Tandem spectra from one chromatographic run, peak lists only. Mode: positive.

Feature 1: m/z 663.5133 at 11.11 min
MZ	Rel. Int.
177.090	4
216.135	5
312.291	6
337.234	7
349.269	4
363.250	4
495.269	4
507.486	4
522.487	39
523.486	8
524.501	9
525.508	5
551.332	4
660.251	4
660.478	4
661.102	4
661.503	95
663.517	100

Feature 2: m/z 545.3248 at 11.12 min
MZ	Rel. Int.
107.086	4
114.070	4
137.057	4
145.098	4
165.092	22
166.097	9
215.121	5
251.106	5
277.222	7
282.178	5
342.213	5
397.309	4
430.373	4
521.275	4
527.978	5
542.304	5
543.389	10
545.326	100

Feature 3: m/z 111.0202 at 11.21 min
MZ	Rel. Int.
88.005	63
88.999	18
95.059	15
97.011	76
98.009	24
100.015	18
101.015	15
106.013	100
107.007	34
109.022	7

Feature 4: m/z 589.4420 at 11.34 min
MZ	Rel. Int.
117.060	7
149.097	6
168.082	6
171.066	7
203.183	7
223.166	6
299.136	19
300.140	16
301.153	18
497.344	8
503.242	7
506.359	7
573.465	7
586.417	14
586.462	13
587.421	25
587.476	7
589.446	100

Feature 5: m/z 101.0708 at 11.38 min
MZ	Rel. Int.
88.022	5
88.993	10
98.009	27
101.072	100

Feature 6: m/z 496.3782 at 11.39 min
MZ	Rel. Int.
170.979	7
202.120	8
214.125	4
215.137	6
226.119	5
242.156	6
254.292	5
300.225	5
310.212	5
372.246	4
384.254	6
436.318	5
452.318	11
463.122	4
480.352	9
481.351	6
494.568	9
496.380	100

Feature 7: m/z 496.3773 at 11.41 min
MZ	Rel. Int.
172.113	6
177.093	6
215.131	6
218.149	6
224.113	7
228.138	8
229.140	6
253.144	6
279.228	5
296.197	8
310.213	11
324.225	5
372.254	5
373.241	6
398.271	9
452.311	8
494.571	6
496.376	100

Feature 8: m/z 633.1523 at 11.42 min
MZ	Rel. Int.
216.135	15
223.056	9
227.041	13
285.019	10
297.077	18
299.064	14
357.068	12
373.094	17
447.117	9
494.497	32
495.487	20
589.381	8
630.423	12
630.518	12
631.427	10
631.462	14
631.511	16
633.149	100

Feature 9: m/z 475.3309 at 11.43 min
MZ	Rel. Int.
183.106	5
186.130	5
187.133	4
200.102	4
215.129	12
216.140	3
228.142	5
231.146	4
242.146	4
243.158	11
258.184	100
259.185	15
299.956	3
334.218	4
395.206	3
473.295	21
473.358	4
475.325	7

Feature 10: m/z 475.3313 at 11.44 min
MZ	Rel. Int.
105.046	3
174.088	6
177.159	4
187.099	9
200.104	3
202.115	5
216.141	3
228.140	4
230.150	3
242.147	4
243.163	4
251.059	4
258.184	100
259.190	22
457.436	4
473.262	5
473.307	21
473.347	4

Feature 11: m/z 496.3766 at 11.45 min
MZ	Rel. Int.
156.079	3
173.130	5
201.112	4
218.149	5
240.230	4
243.152	4
268.166	5
324.231	6
339.251	4
340.263	5
372.255	7
392.239	5
422.268	4
436.322	8
493.436	5
494.365	4
494.570	11
496.378	100

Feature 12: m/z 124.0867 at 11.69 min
MZ	Rel. Int.
83.061	1
124.086	100

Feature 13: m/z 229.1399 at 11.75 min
MZ	Rel. Int.
119.974	15
143.989	7
147.087	8
169.004	9
184.886	16
186.980	16
211.131	25
229.138	100

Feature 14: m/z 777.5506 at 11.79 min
MZ	Rel. Int.
126.022	8
184.069	12
337.260	4
365.262	12
385.230	3
391.281	14
435.266	23
436.271	4
449.304	3
462.270	8
480.286	5
481.284	4
482.274	4
668.453	4
757.584	5
774.518	3
774.581	3
777.552	100

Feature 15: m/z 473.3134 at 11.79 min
MZ	Rel. Int.
160.101	39
163.039	36
170.005	47
184.889	33
185.057	39
216.138	66
249.068	100
260.204	34
265.100	36
312.979	39
361.198	43
398.241	43
417.281	36
418.252	44
442.428	40
455.284	50
471.328	72
471.442	36

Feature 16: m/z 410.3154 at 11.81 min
MZ	Rel. Int.
150.065	18
151.072	74
160.128	16
161.128	11
163.076	14
163.111	13
183.116	12
184.892	11
189.016	12
191.103	64
205.120	16
229.131	15
242.845	12
354.319	12
375.350	14
394.377	14
397.167	21
410.317	100

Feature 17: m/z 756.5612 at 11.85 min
MZ	Rel. Int.
119.088	2
161.135	2
179.105	2
184.069	12
244.160	2
293.184	3
464.278	2
610.501	2
619.490	3
691.357	2
713.442	2
736.463	2
752.517	3
753.575	4
754.478	4
754.511	3
755.043	3
756.559	100

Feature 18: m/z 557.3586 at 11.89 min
MZ	Rel. Int.
90.983	6
116.075	10
181.041	7
238.903	6
241.116	7
242.116	7
281.102	7
309.111	11
337.179	6
361.070	9
365.172	8
419.219	23
420.223	21
421.229	8
496.184	6
496.233	8
554.506	6
557.362	100

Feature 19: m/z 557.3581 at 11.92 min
MZ	Rel. Int.
192.108	6
264.284	6
273.111	6
288.954	5
297.104	7
336.165	6
337.133	8
351.157	7
377.171	11
411.221	7
419.219	14
420.217	9
421.229	6
455.075	6
519.322	6
541.359	6
554.554	7
557.361	100

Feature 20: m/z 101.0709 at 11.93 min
MZ	Rel. Int.
83.429	14
88.508	11
91.505	15
101.073	100

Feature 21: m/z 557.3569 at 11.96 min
MZ	Rel. Int.
147.115	6
202.131	10
243.060	7
267.088	8
274.137	6
299.053	6
339.846	7
351.154	10
371.097	10
419.222	12
420.221	8
429.368	12
445.313	6
459.298	8
540.377	8
545.658	7
554.564	6
557.353	100

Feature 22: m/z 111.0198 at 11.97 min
MZ	Rel. Int.
79.003	30
88.006	77
89.003	18
97.009	82
98.006	9
106.016	100
109.017	22

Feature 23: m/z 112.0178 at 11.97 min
MZ	Rel. Int.
79.002	23
79.997	26
88.004	83
89.005	62
91.016	23
97.011	66
98.008	83
100.012	100
106.017	35
109.019	54

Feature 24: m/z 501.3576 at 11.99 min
MZ	Rel. Int.
88.107	5
97.033	4
121.096	4
201.110	6
335.268	5
349.787	5
375.286	7
376.298	5
377.288	4
403.133	4
417.332	5
427.362	5
437.360	4
461.267	5
499.225	5
499.320	11
499.383	9
501.354	100

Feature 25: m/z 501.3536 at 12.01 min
MZ	Rel. Int.
147.076	8
160.111	9
164.902	9
174.125	7
175.034	12
181.156	8
201.149	8
209.132	8
217.196	10
247.243	7
251.014	8
316.255	7
347.173	9
375.290	14
376.282	7
411.154	8
457.281	8
501.352	100

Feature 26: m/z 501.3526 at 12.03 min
MZ	Rel. Int.
135.104	5
182.964	5
193.117	5
208.918	6
214.995	5
234.143	4
237.115	5
238.967	5
284.816	7
375.285	15
376.230	8
403.312	6
413.302	4
483.444	6
499.269	5
499.376	11
499.465	6
501.352	100

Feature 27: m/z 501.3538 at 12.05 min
MZ	Rel. Int.
131.068	7
152.117	7
166.026	9
181.084	8
203.020	9
203.072	9
217.141	7
228.964	7
271.201	7
313.170	8
341.060	9
367.984	8
427.313	8
479.260	7
498.384	10
498.502	9
499.318	9
501.353	100

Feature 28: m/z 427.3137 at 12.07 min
MZ	Rel. Int.
83.085	11
95.087	7
99.118	8
151.074	10
165.088	10
181.082	7
183.001	10
234.051	8
251.129	7
259.292	11
331.228	7
376.804	8
378.798	7
379.828	9
404.742	8
420.190	7
425.349	18
427.313	100

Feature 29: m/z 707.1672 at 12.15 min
MZ	Rel. Int.
184.069	9
207.029	5
223.061	12
224.056	6
225.044	7
341.016	5
355.068	9
356.077	6
373.106	5
431.077	5
447.118	9
562.506	6
663.448	5
703.498	5
704.454	5
704.508	5
705.528	6
707.164	100

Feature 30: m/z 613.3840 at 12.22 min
MZ	Rel. Int.
125.994	4
189.026	4
261.230	4
269.283	4
303.232	5
354.249	4
416.796	4
423.372	4
425.394	4
434.258	5
535.218	5
571.369	13
572.371	5
574.357	4
595.468	5
611.434	11
611.538	8
613.387	100

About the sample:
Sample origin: Mus musculus
Mass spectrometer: maXis
Study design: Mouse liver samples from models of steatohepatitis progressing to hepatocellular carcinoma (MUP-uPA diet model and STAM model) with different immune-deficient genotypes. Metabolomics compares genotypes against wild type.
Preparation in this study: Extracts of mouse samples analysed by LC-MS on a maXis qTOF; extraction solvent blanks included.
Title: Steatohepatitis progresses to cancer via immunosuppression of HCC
